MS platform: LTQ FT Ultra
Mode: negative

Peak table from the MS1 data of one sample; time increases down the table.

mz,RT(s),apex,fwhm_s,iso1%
648.636,2169,1.5e3,82,-
875.457,2169,1.3e3,16,-
814.241,2172,2.2e3,21,-
764.445,2175,1.5e3,26,-
688.535,2175,1.3e3,26,-
588.681,2177,2.0e3,206,-
698.563,2177,1.5e3,85,-
524.687,2180,1.3e3,24,-
640.604,2188,1.6e3,169,-
795.611,2188,1.4e3,42,-
977.623,2191,4.7e3,16,65
927.626,2191,4.1e3,19,-
899.574,2191,2.9e3,132,-
910.635,2191,2.2e3,24,-
686.537,2193,1.4e3,24,-
598.709,2199,2.0e3,267,-
424.833,2204,1.8e3,108,-
658.665,2204,1.3e3,37,-
